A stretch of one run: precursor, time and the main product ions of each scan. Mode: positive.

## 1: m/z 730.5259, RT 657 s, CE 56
strong (>30%): 184.0699
medium (5-30%): 124.9984

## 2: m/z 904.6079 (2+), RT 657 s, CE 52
strong (>30%): 227.1960 255.2296
medium (5-30%): 283.2589 901.6469 133.0843 199.1630 227.2234 147.0777 902.6552 326.2724 133.0997 121.0554 149.0915 183.1693 158.0998 170.0914 228.2089
weak (<5%): 284.2599

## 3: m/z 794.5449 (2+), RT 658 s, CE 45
strong (>30%): 184.0714 227.1977
medium (5-30%): 283.2576 130.1553 255.2281 311.2913 104.1043 826.0417 199.1621 133.0806 264.2599 107.0450 161.1332
weak (<5%): 235.1958 121.0622 173.0619 120.0843 791.4600

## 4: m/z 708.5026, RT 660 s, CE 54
strong (>30%): 184.0702
medium (5-30%): 185.0734 124.9983 495.2577 186.0751
weak (<5%): 104.1038 439.1935 383.1345

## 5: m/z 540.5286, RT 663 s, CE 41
strong (>30%): 256.2598 311.2910
medium (5-30%): 284.2906 102.0889 283.2583 312.2956 257.2613 274.2718 283.2893 272.2615
weak (<5%): 285.3269 285.2916 123.1171

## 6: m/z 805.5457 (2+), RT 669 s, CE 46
strong (>30%): 184.0707 146.9800
medium (5-30%): 621.4762 124.9972 227.1956 283.2587 101.0574 255.2254 123.1144
weak (<5%): 313.2681 599.5029 255.1372 419.2552 203.0434 109.1003

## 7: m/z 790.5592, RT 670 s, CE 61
strong (>30%): 184.0703
medium (5-30%): 124.9979 185.0735 186.0751 166.0598

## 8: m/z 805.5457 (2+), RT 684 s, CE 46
strong (>30%): 184.0700 146.9796
medium (5-30%): 599.4905 621.4797 185.0740 255.2269 489.2300 227.1956 133.0961 241.2117 147.1111 312.3208 284.2631 256.0020 526.2758
weak (<5%): 526.3193 465.2440 107.0831

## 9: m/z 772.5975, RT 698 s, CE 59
strong (>30%): 184.0705
medium (5-30%): 124.9972 185.0730
weak (<5%): 104.1058 166.0607

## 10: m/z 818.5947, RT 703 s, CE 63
strong (>30%): 184.0703
medium (5-30%): 124.9974 185.0738 186.0747
weak (<5%): 126.0006

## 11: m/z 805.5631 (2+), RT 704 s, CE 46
strong (>30%): 184.0706
medium (5-30%): 185.0731 186.0752 124.9976
weak (<5%): 146.9790

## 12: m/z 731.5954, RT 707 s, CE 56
strong (>30%): 184.0700
medium (5-30%): 124.9978 104.1044
weak (<5%): 166.0583

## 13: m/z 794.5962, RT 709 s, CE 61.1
strong (>30%): 184.0703
medium (5-30%): 185.0732 124.9978 186.0744

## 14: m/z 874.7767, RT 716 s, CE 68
strong (>30%): 184.0695 149.1303 109.0998 111.1133 111.0815 123.1134
medium (5-30%): 121.0971 107.0867 135.1130 241.7950 133.0726 543.4601 163.0144 113.1342 125.0912 124.9954 312.2910
weak (<5%): 133.0994

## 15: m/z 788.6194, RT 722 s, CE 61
strong (>30%): 184.0714
medium (5-30%): 124.9981 185.0742

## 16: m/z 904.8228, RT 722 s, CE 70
strong (>30%): 184.0701
medium (5-30%): 124.9984 137.1281 149.1288 192.1764 401.2315 210.1902 109.1001
weak (<5%): 107.0862 185.0737 255.2314 133.0958 199.1631 123.1133 264.2673

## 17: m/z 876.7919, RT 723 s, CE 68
strong (>30%): 184.0706 124.9982
medium (5-30%): 121.0988 109.0982 123.1140 135.1164 227.1951 119.0818
weak (<5%): 283.2619 185.0694 263.2354 104.1034 171.1354 117.0911

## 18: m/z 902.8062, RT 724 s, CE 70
strong (>30%): 184.0704
medium (5-30%): 124.9959 119.0824 227.1957 146.9760 403.2758
weak (<5%): 824.4545 122.0991

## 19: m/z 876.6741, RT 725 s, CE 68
strong (>30%): 184.0704
medium (5-30%): 124.9987 227.1970 109.0985 185.0738
weak (<5%): 104.1057 161.1286 119.0839 264.2645 121.0978

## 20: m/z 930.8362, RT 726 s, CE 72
strong (>30%): 184.0711 227.1979
medium (5-30%): 255.2237 283.2556 303.2260 159.1103 219.2033 104.1047 131.0666 133.1036 133.0757 252.9770 185.0737

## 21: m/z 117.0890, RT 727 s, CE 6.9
strong (>30%): 117.0685

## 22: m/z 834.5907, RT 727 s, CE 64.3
strong (>30%): 184.0702 124.9981
medium (5-30%): 146.9790 227.1959
weak (<5%): 109.0995 166.0603 185.0736

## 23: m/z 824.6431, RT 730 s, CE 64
strong (>30%): 184.0704 124.9987
weak (<5%): 183.9622 146.9777

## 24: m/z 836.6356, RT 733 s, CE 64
strong (>30%): 184.0711
medium (5-30%): 124.9983 146.9798 104.1051 227.1975

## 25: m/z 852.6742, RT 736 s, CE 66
strong (>30%): 184.0699
medium (5-30%): 124.9977 104.1056
weak (<5%): 185.0763

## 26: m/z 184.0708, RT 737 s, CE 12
strong (>30%): 184.0703 124.9977
weak (<5%): 104.1058 167.0621 166.0595

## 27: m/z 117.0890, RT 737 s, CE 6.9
strong (>30%): 117.0647 117.0116

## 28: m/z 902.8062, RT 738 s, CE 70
strong (>30%): 184.0700 124.9983
medium (5-30%): 111.0798 227.1935 136.9300 186.0796 121.0979 146.9802
weak (<5%): 123.1168 171.1350 101.0548

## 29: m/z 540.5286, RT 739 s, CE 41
strong (>30%): 256.2593 311.2892 283.2772 282.2748 284.2906
medium (5-30%): 102.0894 257.2650 104.1055 540.5329 133.0848 312.2932 281.2880
weak (<5%): 274.2685 444.1328 109.1062 166.0595 131.0706 115.0531

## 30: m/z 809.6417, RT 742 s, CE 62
strong (>30%): 184.0710
medium (5-30%): 124.9979 185.0754 166.0610 146.9796
weak (<5%): 227.1954

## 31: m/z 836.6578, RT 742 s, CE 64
strong (>30%): 184.0703 146.9794 124.9981
weak (<5%): 104.1042 185.0724 227.2001

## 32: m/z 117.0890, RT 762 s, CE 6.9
strong (>30%): 117.0667 117.0554
medium (5-30%): 116.1846

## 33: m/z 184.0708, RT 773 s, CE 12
strong (>30%): 124.9983 184.0692
medium (5-30%): 127.0229 125.9993 166.0592
weak (<5%): 100.9531

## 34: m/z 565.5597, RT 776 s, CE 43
strong (>30%): 282.2755 310.3060
medium (5-30%): 281.2885 283.2775 309.3220
weak (<5%): 311.3121

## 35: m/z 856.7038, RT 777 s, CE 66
strong (>30%): 184.0707
medium (5-30%): 124.9975 104.1044
weak (<5%): 185.0734 227.1968

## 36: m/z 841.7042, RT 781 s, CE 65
strong (>30%): 184.0707
medium (5-30%): 146.9787 124.9973
weak (<5%): 227.1986 185.0734 104.1054

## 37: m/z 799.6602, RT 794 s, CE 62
strong (>30%): 184.0699
medium (5-30%): 124.9981
weak (<5%): 104.1056 111.1138

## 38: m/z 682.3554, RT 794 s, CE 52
strong (>30%): 283.2595 337.0161 393.0774 581.2358 160.0716 147.1165 141.0665 525.1758 170.1142 138.1245 343.0461 293.0854
medium (5-30%): 109.0635 255.2281 242.9824 131.0551 349.1558 162.9862

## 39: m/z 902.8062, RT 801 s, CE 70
strong (>30%): 184.0706
medium (5-30%): 162.9448 166.0599 124.9981 146.9803 255.2227 283.2618 109.0984 185.0737 265.2732 131.0826 118.9190 128.0666 143.9525 297.2701 245.2133 227.1949 277.0867

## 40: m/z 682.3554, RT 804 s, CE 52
strong (>30%): 337.0197 581.2304 393.0818 152.0557 239.0457 525.1724
medium (5-30%): 311.2892 184.0754 209.1083 233.0644 127.0352 227.2002 141.0665 133.0838 526.2886 542.7702 255.2272 264.2646

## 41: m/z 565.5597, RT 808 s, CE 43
strong (>30%): 310.3059 282.2747
medium (5-30%): 309.3224 281.2895 283.2777 311.3070
weak (<5%): 129.0536

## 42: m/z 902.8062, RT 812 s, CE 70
strong (>30%): 184.0705 146.9795 122.1022 185.0727 235.0018
medium (5-30%): 227.1968 278.9922 124.9988 279.9929 135.0404 228.1986 134.0885 265.2683 598.4783 255.2272 556.3350 111.0408 102.0897

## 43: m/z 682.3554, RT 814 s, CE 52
strong (>30%): 337.0161 143.0675 147.1157 525.1780 283.2541 455.1952 319.3820 463.2735 141.1079 239.0464 512.2343 380.7792 393.0868 211.0310 133.0877 145.0114
medium (5-30%): 622.2129 344.0478

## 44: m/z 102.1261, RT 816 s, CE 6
strong (>30%): 102.1261
weak (<5%): 102.3718

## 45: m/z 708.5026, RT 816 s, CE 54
strong (>30%): 184.0712 495.2591 124.9974 439.1979
medium (5-30%): 185.0747 383.1347 327.0727 186.0752 147.1154 104.1051 551.3197 181.0460
weak (<5%): 211.1214 109.0985 195.0596 368.3430 164.9260 175.1069

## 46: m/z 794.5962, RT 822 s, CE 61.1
strong (>30%): 184.0705
medium (5-30%): 124.9975 185.0735
weak (<5%): 153.0850 107.0813 111.0400

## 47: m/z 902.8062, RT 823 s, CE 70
strong (>30%): 184.0700 146.9795 124.9994
medium (5-30%): 113.0600 167.9775 235.0000 185.0735 191.9254 123.1133 264.2645 109.0977 181.0216 285.0394 856.1812 174.9169 121.0967 162.1301 467.2596

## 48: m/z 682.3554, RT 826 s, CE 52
strong (>30%): 337.0177 393.0819 469.1124 104.1017 581.2357 191.1270 161.1287
medium (5-30%): 525.1669 338.0822 393.0053 177.0840 147.1132 337.0815 481.2444 362.1314 114.0129 135.0759 283.2599

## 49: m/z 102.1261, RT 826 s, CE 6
strong (>30%): 102.1259
weak (<5%): 102.0446 102.3964

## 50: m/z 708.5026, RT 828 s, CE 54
strong (>30%): 184.0701 495.2594 383.1343
medium (5-30%): 439.1976 124.9986 185.0740 327.0721 127.0002 186.0748 104.1057 403.1848
weak (<5%): 145.0808 165.0916 489.1073 147.1070 111.0804 459.2377 551.3219

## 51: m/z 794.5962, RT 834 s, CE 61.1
strong (>30%): 184.0699
medium (5-30%): 124.9976
weak (<5%): 104.1023 279.0256

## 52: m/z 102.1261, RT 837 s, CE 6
strong (>30%): 102.1261
weak (<5%): 102.0927

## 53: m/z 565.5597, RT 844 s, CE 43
strong (>30%): 310.3058 282.2748
medium (5-30%): 309.3214 281.2908 311.3098
weak (<5%): 283.2787 109.0998

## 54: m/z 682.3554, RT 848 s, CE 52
strong (>30%): 104.1041 337.0160 209.1640 171.1331 124.1091 216.0824 175.1289 525.1708 181.0225 253.2134 383.2437 337.0735 295.1041 239.0395
medium (5-30%): 626.4159 255.2281 375.1854 310.3118

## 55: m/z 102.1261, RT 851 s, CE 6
strong (>30%): 102.1263
weak (<5%): 102.0901

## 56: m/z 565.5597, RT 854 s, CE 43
strong (>30%): 282.2754 310.3051
medium (5-30%): 309.3246 281.2888
weak (<5%): 327.3300 283.2787 109.0956 314.7938

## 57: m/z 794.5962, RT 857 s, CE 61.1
strong (>30%): 184.0703
medium (5-30%): 124.9985 186.0750 146.9765
weak (<5%): 104.1043 130.1570 181.0217

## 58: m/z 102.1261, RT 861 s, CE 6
strong (>30%): 102.1259

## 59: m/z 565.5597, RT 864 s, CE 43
strong (>30%): 282.2745 310.3064
medium (5-30%): 281.2902 309.3206 283.2777 311.3054
weak (<5%): 308.2863 104.1026

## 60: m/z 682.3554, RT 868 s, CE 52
strong (>30%): 147.1140 337.0179 126.9808 240.1841 308.2849 133.0813 109.0968
medium (5-30%): 310.3062 581.2367 170.0868 283.2649 227.1949 507.2347 469.1130 453.3322 135.0759 114.0882 227.0426

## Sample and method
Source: Homo sapiens
Mass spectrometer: Agilent 6550 QTOF
Sample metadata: material: follicular fluid; method: RPLC positive mode; sample source: Follicular fluid; fertility status: Control
Project: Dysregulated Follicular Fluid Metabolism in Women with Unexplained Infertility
